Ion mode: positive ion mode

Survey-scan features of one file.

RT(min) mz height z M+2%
6.04 158.003 3.8e1 - -
6.05 631.120 1.6e1 - -
6.05 469.089 2.6e1 - -
6.07 659.160 6.1e1 - -
6.07 186.958 4.4e1 - -
6.09 128.956 5.8e1 - -
6.09 143.960 1.0e1 - -
6.10 115.969 1.8e1 - -
6.10 139.991 1.3e1 - -
6.10 672.160 1.0e1 - -
6.11 331.069 2.1e1 - -
6.12 630.090 1.2e1 - -
6.13 629.099 3.7e1 - -
6.13 690.159 3.5e1 - -
6.13 100.515 1.5e1 - -
6.14 149.024 7.1e0 - -
6.15 158.002 3.5e1 - -
6.15 112.020 2.5e1 - -
6.15 154.997 9.1e0 - -
6.16 171.995 1.6e1 - -
6.16 143.042 1.0e1 - -
6.16 114.973 1.0e1 - -
6.18 144.987 7.1e0 - -
6.21 149.030 9.1e0 - -
6.23 186.956 4.0e1 - -
6.23 182.979 1.4e1 - -
6.23 558.139 1.4e1 - -
6.23 761.182 7.1e0 - -
6.25 186.960 3.4e1 - -
6.27 143.968 7.1e0 - -
6.27 102.016 1.9e1 - -
6.27 154.990 1.5e1 - -
6.27 159.969 9.7e0 - -
6.29 689.159 4.7e1 - -
6.29 182.971 1.5e1 - -
6.31 141.962 3.9e1 - -
6.31 159.965 1.5e1 - -
6.32 179.141 1.8e1 - -
6.33 399.179 2.3e1 - -
6.33 139.990 1.3e1 - -
6.33 161.137 1.1e1 - -
6.33 117.936 8.1e0 - -
6.34 102.019 2.1e1 - -
6.35 100.511 1.0e1 - -
6.38 159.967 1.2e1 - -
6.39 417.056 1.8e1 - -
6.39 808.165 1.2e1 - -
6.39 156.965 1.1e1 - -
6.39 149.957 7.1e0 - -
6.40 778.178 5.3e1 - -
6.40 810.217 4.7e1 - -
6.40 1579.315 2.4e1 1 -
6.40 832.086 2.1e1 - -
6.40 806.138 2.0e1 - -
6.41 764.172 5.0e1 - -
6.41 177.058 3.1e1 - -
6.42 874.117 3.9e1 - -
6.42 763.468 1.8e1 - -
6.42 555.126 1.1e1 - -
6.43 547.253 2.4e1 - -
6.43 115.970 1.7e1 - -
6.44 112.962 1.3e1 - -
6.45 145.936 1.1e1 - -
6.46 186.956 4.1e1 - -
6.46 117.968 7.8e0 - -
6.48 100.515 1.4e1 - -
6.49 137.995 7.2e0 - -
6.49 241.884 1.0e1 - -
6.50 111.987 3.0e1 - -
6.52 144.979 6.8e0 - -
6.53 143.959 1.1e1 - -
6.54 112.020 2.4e1 - -
6.54 102.015 1.2e1 - -
6.55 158.005 4.4e1 - -
6.55 114.974 1.3e1 - -
6.57 186.956 4.8e1 - -
6.57 143.043 1.0e1 - -
6.57 236.933 1.0e1 - -
6.60 141.963 3.8e1 - -
6.60 100.513 1.6e1 - -
6.61 315.221 2.0e1 - -
6.61 102.017 1.4e1 - -
6.61 114.977 1.1e1 - -
6.62 315.212 2.6e1 - -
6.63 567.278 1.1e1 - -
6.63 142.971 9.1e0 - -
6.65 114.972 1.1e1 - -
6.66 112.020 2.6e1 - -
6.66 171.991 1.5e1 - -
6.66 241.881 1.1e1 - -
6.66 117.937 7.1e0 - -
6.67 112.961 1.3e1 - -
6.69 169.977 2.0e1 - -
6.70 112.022 2.6e1 - -
6.71 111.525 1.0e1 - -
6.72 128.956 6.0e1 - -
6.73 557.134 2.4e1 - -
6.74 182.963 1.3e1 - -
6.74 102.017 1.2e1 - -
6.74 803.183 1.0e1 - -
6.76 145.933 1.6e1 - -
6.76 115.969 1.6e1 - -
6.76 112.957 1.2e1 - -
6.76 141.965 4.4e1 - -
6.77 156.965 1.2e1 - -
6.77 258.878 1.0e1 - -
6.77 208.938 8.1e0 - -
6.79 100.512 1.6e1 - -
6.79 137.979 1.0e1 - -
6.81 110.023 2.3e1 - -
6.82 130.011 1.9e1 - -
6.82 171.993 1.2e1 - -
6.83 112.962 1.3e1 - -
6.85 139.992 1.3e1 - -
6.85 117.938 8.1e0 - -
6.86 102.023 1.9e1 - -
6.87 112.020 3.3e1 - -
6.87 143.964 9.1e0 - -
6.88 100.511 1.2e1 - -
6.89 186.954 4.8e1 - -
6.89 117.961 9.1e0 - -
6.91 169.973 1.2e1 - -
6.94 158.004 4.2e1 - -
6.94 115.971 1.7e1 - -
6.95 156.970 1.1e1 - -
6.95 208.949 1.0e1 - -
6.98 599.260 4.8e1 - -
6.98 154.998 1.5e1 - -
6.98 273.171 1.0e1 - -
6.99 100.515 1.3e1 - -
7.00 143.962 8.1e0 - -
7.01 557.128 2.4e1 - -
7.01 139.995 1.4e1 - -
7.02 128.957 5.5e1 - -
7.02 491.116 8.1e0 - -
7.03 143.044 1.2e1 - -
7.04 497.118 4.5e1 1 -
7.04 182.972 1.1e1 - -
7.04 113.020 7.1e0 - -
7.06 112.962 1.5e1 - -
7.08 171.993 1.9e1 - -
7.08 601.284 1.2e1 - -
7.09 111.991 2.2e1 - -
7.09 143.964 1.0e1 - -
7.09 156.970 8.7e0 - -
7.09 111.987 1.8e1 - -
7.09 114.976 1.0e1 - -
7.13 549.095 1.7e1 - -
7.13 111.523 7.1e0 - -
7.14 365.118 3.6e1 - -
7.14 529.139 1.2e1 - -
7.14 391.120 7.6e0 - -
7.15 159.961 1.0e1 - -
7.15 385.136 3.8e1 - -
7.15 311.210 1.3e1 - -
7.16 159.120 1.8e1 - -
7.16 133.105 8.9e0 - -
7.17 352.207 5.2e1 - -
7.17 346.247 1.7e1 - -
7.17 281.085 1.2e1 - -
7.18 294.201 4.5e1 - -
7.18 149.133 4.2e1 - -
7.18 163.040 1.5e1 - -
7.19 141.962 3.9e1 - -
7.19 182.957 7.1e0 - -
7.22 145.936 1.0e1 - -
7.23 112.963 1.3e1 - -
7.25 141.965 3.3e1 - -
7.26 182.974 1.2e1 - -
7.26 158.003 3.2e1 - -
7.26 117.964 9.2e0 - -
7.26 112.520 8.1e0 - -
7.28 102.020 2.1e1 - -
7.28 241.868 7.1e0 - -
7.29 169.979 2.4e1 - -
7.30 111.524 1.3e1 - -
7.31 130.008 1.5e1 - -
7.31 100.515 1.5e1 - -
7.32 135.083 6.2e0 - -
7.33 112.021 3.1e1 - -
7.36 102.026 1.6e1 - -
7.37 186.956 4.6e1 - -
7.37 114.972 1.5e1 - -
7.37 226.178 2.1e1 - -
7.37 139.989 1.2e1 - -
7.38 139.984 1.2e1 - -
7.38 149.961 8.8e0 - -
7.39 159.971 1.6e1 - -
7.40 130.013 2.3e1 - -
7.42 128.956 6.2e1 - -
7.42 115.974 1.2e1 - -
7.42 156.969 1.5e1 - -
7.42 142.966 7.8e0 - -
7.43 112.019 2.6e1 - -
7.43 114.978 1.3e1 - -
7.44 110.023 2.7e1 - -
7.44 396.216 1.0e1 - -
7.45 147.968 6.4e0 - -
7.49 154.989 2.0e1 - -
7.49 100.512 1.6e1 - -
